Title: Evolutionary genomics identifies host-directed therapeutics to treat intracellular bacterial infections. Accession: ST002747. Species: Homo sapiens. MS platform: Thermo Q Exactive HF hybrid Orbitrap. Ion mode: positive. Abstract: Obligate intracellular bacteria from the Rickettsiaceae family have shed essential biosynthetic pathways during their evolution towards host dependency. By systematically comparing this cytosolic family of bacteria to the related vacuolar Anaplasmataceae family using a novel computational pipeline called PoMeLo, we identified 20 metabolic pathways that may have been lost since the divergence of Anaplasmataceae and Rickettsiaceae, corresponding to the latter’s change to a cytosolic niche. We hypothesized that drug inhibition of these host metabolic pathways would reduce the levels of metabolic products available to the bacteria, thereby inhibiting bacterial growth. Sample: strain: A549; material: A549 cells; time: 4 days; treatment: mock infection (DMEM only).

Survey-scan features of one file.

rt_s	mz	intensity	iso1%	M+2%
645	922.7350	1.4e6	-	-
645	815.7481	1.2e6	54	-
646	1002.8482	1.0e7	85	-
646	535.5089	7.2e6	41	-
646	1028.8638	5.3e6	69	-
646	561.5246	5.3e6	36	-
646	867.7420	3.2e6	58	22
646	890.8549	2.9e6	83	-
646	990.8453	2.3e6	85	-
646	916.8719	2.2e6	80	-
646	811.7153	1.6e6	66	-
646	589.5199	1.1e6	-	-
646	1013.9212	1.0e6	-	-
646	878.8481	1.0e6	-	-
646	865.7976	5.0e6	18	-
646	984.8381	4.5e6	69	-
646	902.8511	2.5e6	-	-
646	901.9096	1.3e6	-	-
646	222.1967	9.5e5	-	-
646	438.3793	8.6e5	-	-
646	1475.0669	8.4e5	-	-
647	893.7565	3.4e6	63	-
647	231.7001	2.5e6	29	-
647	958.7858	2.2e6	-	-
647	837.7322	1.8e6	56	-
647	947.7452	1.7e6	56	-
647	231.9509	1.6e6	-	-
647	993.8569	9.9e5	-	-
647	947.8279	9.4e5	-	-
647	790.7378	8.9e5	-	-
648	903.8577	1.8e6	-	-
648	231.7074	1.7e6	-	-
648	870.7917	1.6e6	-	-
648	231.9580	1.2e6	-	-
648	638.6565	1.1e6	-	-
648	927.7121	1.1e6	-	-
648	744.6657	8.7e5	-	-
649	986.8458	1.4e6	-	-
649	844.7764	9.1e5	-	-
649	931.7732	9.2e6	44	-
649	957.7884	4.4e6	-	-
649	1012.9181	4.0e6	-	-
649	906.7559	4.0e6	-	-
649	926.9265	1.6e6	91	-
649	1016.8623	1.3e6	-	-
649	969.8626	1.2e6	-	-
649	946.8236	1.2e6	-	-
649	861.8057	1.2e6	-	-
649	752.5654	1.1e6	-	-
649	1000.9166	8.6e5	-	-
649	1022.9111	6.4e6	67	-
649	1036.9268	6.2e6	75	27
650	301.7883	2.8e6	-	-
650	897.8099	1.8e6	-	-
650	871.7951	9.9e5	-	-
650	1080.8919	9.7e5	91	-
650	238.4551	8.5e5	-	-
650	1018.9181	1.8e6	79	-
650	1012.8609	1.1e6	-	-
650	919.7716	1.1e6	-	-
650	1011.8575	9.6e5	-	-
650	238.2111	8.9e5	-	-
651	966.8876	6.3e6	65	-
651	563.5402	5.9e6	-	-
651	1062.9412	2.7e6	-	-
651	891.7761	1.4e6	69	-
651	238.2040	1.3e6	29	-
651	924.8300	1.3e6	-	-
651	220.6939	1.2e6	-	-
651	227.4486	1.0e6	-	-
651	220.9449	8.7e5	-	-
651	913.7623	8.3e6	74	23
651	887.7467	5.1e6	68	-
651	537.5234	5.0e6	35	-
651	1049.9291	1.9e6	-	-
651	609.5245	1.9e6	45	-
651	227.1975	1.7e6	-	-
651	939.7759	1.7e6	72	-
651	964.8740	1.3e6	84	-
651	929.7371	9.8e5	-	-
652	937.8358	3.3e6	-	-
652	865.7611	1.4e6	-	-
652	589.5557	1.3e6	-	-
652	866.7673	1.2e6	-	-
652	227.2044	9.8e5	-	-
652	992.9019	8.3e6	67	24
652	1063.9451	2.4e6	41	-
652	983.8038	1.8e6	51	-
652	770.6815	1.8e6	-	-
652	938.8536	1.3e6	56	-
653	1024.9205	2.3e6	-	-
653	794.7597	1.4e6	-	-
653	1048.9276	2.9e6	-	-
653	564.5433	2.7e6	-	-
653	923.8218	2.4e6	-	-
653	1054.8781	2.1e6	93	-
653	1050.9342	1.4e6	-	-
653	1089.9600	1.0e6	-	-
653	856.7805	8.1e6	58	-
653	301.7964	3.8e6	-	-
653	949.8344	1.8e6	82	-
653	224.1759	1.1e6	-	-
653	599.5042	1.1e6	-	-
654	329.0052	9.8e5	-	-
654	878.2804	2.3e6	-	-
654	894.8475	2.2e6	69	-
654	612.5565	9.7e5	-	-
655	855.7404	7.7e6	-	-
655	625.5190	1.1e6	-	-
655	897.7321	2.4e6	-	-
656	300.1445	2.3e6	-	-
656	552.5073	2.1e6	-	-
656	893.8254	3.6e6	-	-
656	877.3163	2.0e6	-	-
656	236.7162	1.3e6	-	-
656	341.2437	1.1e6	-	-
656	236.7220	8.6e5	-	-
656	348.2016	4.6e6	-	-
656	228.1051	1.6e6	-	-
657	604.5377	6.4e6	-	-
657	551.5033	6.2e6	-	-
657	878.2649	3.8e6	-	-
657	937.8904	1.9e6	-	-
657	537.5362	1.4e6	-	-
657	847.7977	1.0e6	-	-
657	854.7969	4.3e6	-	-
657	820.7762	2.8e6	47	-
657	875.3090	2.6e6	-	-
657	901.2643	1.7e6	-	-
657	849.3637	1.2e6	-	-
658	301.7867	5.1e6	-	-
658	301.7921	7.5e6	-	-
658	391.2844	2.2e6	-	-
658	877.3463	1.9e6	-	-
658	226.2084	1.5e6	-	-
658	898.7346	1.5e6	-	-
658	606.5534	9.4e5	-	-
658	225.6999	8.3e6	-	-
658	225.9507	5.5e6	-	-
658	878.2784	4.2e6	53	-
658	856.7427	3.7e6	-	-
658	904.3565	1.8e6	-	-
658	954.8935	1.2e6	-	-
659	882.7559	9.1e6	-	-
659	881.8123	1.9e6	-	-
659	225.7071	6.8e6	-	-
659	1326.2769	5.1e6	127	61
659	225.9579	4.1e6	-	-
660	575.5035	3.4e6	-	-
660	605.5480	2.5e6	-	-
660	226.2018	2.0e6	-	-
660	1300.2636	1.7e6	83	-
660	904.3090	1.3e6	-	-
660	675.6785	1.3e6	-	-
660	668.6348	3.8e6	46	-
660	1022.9123	1.3e6	-	-
661	1319.2358	7.4e6	117	56
661	1293.2189	3.3e6	123	63
661	846.7927	2.6e6	61	-
661	883.7572	2.5e6	51	-
661	923.7474	2.0e6	71	-
661	664.4583	1.8e6	-	-
661	980.9021	1.7e6	-	-
661	349.2052	1.1e6	-	-
661	258.0977	1.1e6	-	-
661	960.8397	5.6e6	75	-
661	967.8513	4.9e6	-	-
661	989.9207	2.7e6	-	-
661	548.5044	2.5e6	-	-
661	981.9077	1.8e6	-	-
661	968.9023	1.7e6	83	-
661	695.6530	1.3e6	-	-
661	901.2655	1.2e6	-	-
661	823.7155	1.1e6	-	-
661	313.1436	1.0e6	-	-
661	232.2111	1.8e6	-	-
661	1345.2465	1.2e6	110	-
661	631.5659	1.2e6	-	-
662	839.7898	2.3e6	-	-
662	822.7130	1.1e6	-	-
662	896.8096	2.8e6	-	-
662	949.7617	1.2e6	-	-
663	903.3315	1.4e6	-	-
663	966.8477	6.2e6	-	-
663	922.8237	4.6e6	60	26
663	838.7848	3.5e6	-	-
663	232.2038	2.8e6	28	-
663	232.4547	1.8e6	-	-
663	629.5507	1.3e6	-	-
663	949.8437	1.1e6	-	-
663	787.7132	1.0e6	-	-
663	840.7922	8.8e5	-	-
664	872.8068	3.2e6	62	-
664	882.7946	3.1e6	-	-
664	897.8114	2.0e6	-	-
664	950.7658	8.5e5	-	-
664	1056.8943	3.2e6	71	-
664	986.8547	3.1e6	81	-
664	576.5073	1.5e6	-	-
664	232.4618	1.4e6	-	-
664	934.7884	3.9e6	-	-
664	1062.9412	9.7e5	-	-
665	1030.8791	7.7e6	79	-
665	791.7492	3.6e6	-	-
665	992.8619	2.8e6	84	-
665	820.7759	1.1e6	-	-
665	509.4929	3.2e6	38	-
665	852.8375	1.9e6	58	-
665	866.8527	1.6e6	-	-
665	523.4728	1.3e6	-	-
665	765.7331	9.8e5	-	-
666	929.9445	1.1e6	-	-
666	933.7882	8.5e6	-	-
666	893.8731	5.4e6	37	-
666	959.8038	5.4e6	46	-
666	817.7644	5.1e6	56	-
666	562.5279	4.3e6	-	-
666	549.4877	3.2e6	38	-
666	880.8605	2.4e6	23	-
666	869.7572	1.0e6	58	-
666	238.9586	1.0e6	-	-
667	1024.9268	8.1e6	-	-
667	997.8935	9.5e5	-	-
667	976.7805	9.3e5	-	-
667	867.8569	8.5e5	-	-
667	538.5268	3.5e6	-	-
667	924.8594	1.7e6	65	37
667	230.1752	8.7e5	-	-
667	535.5087	1.1e7	46	-
667	892.8699	8.4e6	-	-
667	1038.9421	7.2e6	81	-
667	813.7305	3.5e6	66	-
667	792.7524	2.2e6	-	-
667	1082.9099	1.4e6	64	-
667	1015.9356	1.4e6	-	-
668	878.8540	8.6e6	61	-
668	898.8227	2.9e6	-	-
668	238.7077	1.3e6	-	-
668	954.7355	8.6e5	-	-
668	561.5244	8.7e6	-	-
668	1025.9305	5.6e6	-	-
668	975.7761	9.7e5	-	-
668	1019.8817	9.4e5	-	-
668	539.5311	9.3e5	-	-
668	968.9042	8.6e5	-	-
669	863.8205	4.6e6	-	-
669	895.7727	2.5e6	45	-
669	1011.9130	1.5e6	-	-
669	819.7708	1.1e6	-	-
669	238.7151	9.3e5	-	-
669	1037.9300	8.9e5	-	-
669	537.5237	8.6e6	-	-
669	589.5557	4.8e6	42	-
669	301.7943	3.5e6	-	-
669	899.8255	2.6e6	-	-
669	875.8227	2.2e6	-	-
669	591.5352	9.1e5	-	-
669	1044.8958	8.5e5	-	-
670	839.7468	6.7e6	60	21
670	944.9014	6.4e6	74	15
670	930.8856	6.2e6	64	20
670	843.7807	2.2e6	70	-
670	838.8039	8.8e5	-	-
670	1050.9429	4.1e6	-	-
670	866.7654	2.3e6	34	-
670	1066.9647	1.2e6	-	-
671	921.7879	2.1e6	52	-
671	587.5400	1.5e6	-	-
672	773.7000	1.4e6	-	-
672	1064.9578	4.9e6	65	-
672	985.8200	3.8e6	67	-
672	1051.9454	3.0e6	-	-
672	666.6875	9.8e5	56	-
673	865.7615	3.7e6	-	-
673	1036.9264	1.2e6	-	-
673	947.8036	9.9e5	-	-
673	924.8385	2.7e6	-	-
673	934.7862	2.4e6	-	-
673	1011.8356	1.6e6	49	-
673	908.7726	1.2e6	-	-
673	772.6967	2.5e6	-	-
673	995.9234	2.4e6	-	-
673	1076.9579	1.7e6	77	-
673	956.8994	1.7e6	-	-
673	424.3634	9.6e5	-	-
674	1020.9343	3.4e6	71	35
674	988.8702	2.3e6	-	-
674	1090.9727	2.0e6	78	-
674	565.5556	1.9e6	45	-
674	627.5351	8.9e5	-	-
674	915.7777	4.3e6	66	-
674	941.7930	4.1e6	62	21
674	925.8416	1.8e6	-	-
675	994.9218	3.4e6	-	-
675	951.8560	1.4e6	60	-
675	957.9053	1.2e6	-	-
675	970.9196	2.7e6	69	-
675	548.5039	2.0e6	33	-
675	996.9328	1.9e6	-	-
675	966.8841	9.6e5	-	-
676	989.8734	1.9e6	-	-
676	891.7772	1.8e6	75	-
676	796.7755	1.1e6	53	-
676	962.8529	7.8e6	71	-
676	849.8108	4.7e6	-	-
676	917.7899	1.8e6	-	-
676	591.5710	1.7e6	-	-
676	983.9237	1.0e6	-	-
676	869.7962	9.8e5	76	-
677	968.8626	1.1e7	63	-
677	822.7913	5.8e6	61	22
677	997.9362	1.6e6	-	-
677	848.8074	7.0e6	-	-
677	936.8874	1.7e6	-	-
677	982.9153	1.3e6	-	-
677	904.3563	1.1e6	-	-
677	613.5569	1.1e6	-	-
677	327.0082	8.7e5	-	-
678	883.7726	6.8e6	-	-
678	850.8161	1.5e6	-	-
678	899.7464	1.4e6	-	-
678	908.8464	5.3e6	-	-
679	226.4619	2.7e6	-	-
679	925.7617	1.9e6	64	-
679	301.7890	4.4e6	-	-
679	903.2697	8.8e5	-	-
680	852.8016	7.1e6	53	-
680	226.2040	6.0e6	24	-
680	226.4548	3.9e6	-	-
680	232.7077	3.9e6	26	-
680	232.9585	2.6e6	-	-
680	921.8631	1.5e6	75	-
680	879.7200	1.3e6	-	-
681	960.8940	9.4e6	70	-
681	605.5502	6.9e6	40	14
681	946.8700	5.9e6	52	-
681	577.5189	5.3e6	38	-
681	994.8766	4.9e6	63	38
681	603.5346	4.1e6	55	-
681	884.7718	2.5e6	-	-
681	565.5676	1.3e6	-	-
681	930.3270	8.8e5	-	-
681	226.2111	4.6e6	25	-
681	301.7981	3.2e6	-	-
681	631.5655	3.2e6	42	18
681	232.7152	3.2e6	23	-
681	579.5347	2.2e6	41	-
681	232.9660	1.9e6	-	-
681	931.7429	1.3e6	-	-
681	526.4317	8.7e5	-	-
681	480.2803	8.7e5	-	-
682	809.7791	1.0e6	-	-
683	910.7857	5.9e6	25	-
683	951.7769	1.4e6	76	-
683	1043.9684	1.0e6	-	-
683	891.7764	9.2e5	-	-
683	935.8041	1.0e7	51	18
683	1084.9253	1.8e6	74	-
683	239.2115	1.4e6	-	-
683	977.7912	1.1e6	-	-
683	1014.8860	1.0e6	81	-
683	994.7648	9.0e5	-	-
684	1040.9578	9.3e6	73	35
684	1026.9423	9.0e6	70	-
684	961.8194	5.5e6	54	-
684	874.8241	4.6e6	-	-
684	1020.8936	1.9e6	68	-
684	950.8541	1.6e6	-	-
684	918.7964	1.0e6	-	-
684	239.4625	9.4e5	-	-
684	1022.9487	1.2e6	83	-
684	999.9110	9.7e5	-	-
684	239.2188	9.5e5	-	-
685	866.8173	1.0e6	78	-
685	900.8390	5.5e6	-	-
685	1052.9583	3.5e6	78	-
685	370.3551	9.1e5	-	-
686	1066.9734	3.9e6	-	-
686	875.8275	2.9e6	-	-
687	1058.9105	4.7e6	85	-
687	901.8427	3.5e6	30	-
687	926.8544	2.6e6	65	-
687	963.8223	1.0e6	-	-
687	894.8840	5.6e6	-	-
687	815.7463	2.7e6	-	-
687	988.8332	2.4e6	-	-
687	369.3515	2.0e6	-	-
687	952.8922	1.9e6	-	-
687	393.2313	8.8e5	-	-
688	892.8687	2.3e6	-	-
688	1046.9110	9.2e5	-	-
688	551.5035	2.8e6	45	-
688	841.7620	1.1e7	63	18
688	892.8303	1.0e7	62	-
688	867.7777	9.3e6	65	21
688	819.7804	7.3e6	77	19
688	845.7963	5.6e6	64	19
688	985.8900	5.3e6	-	-
688	895.8876	3.6e6	29	-
688	871.8120	1.4e6	-	-
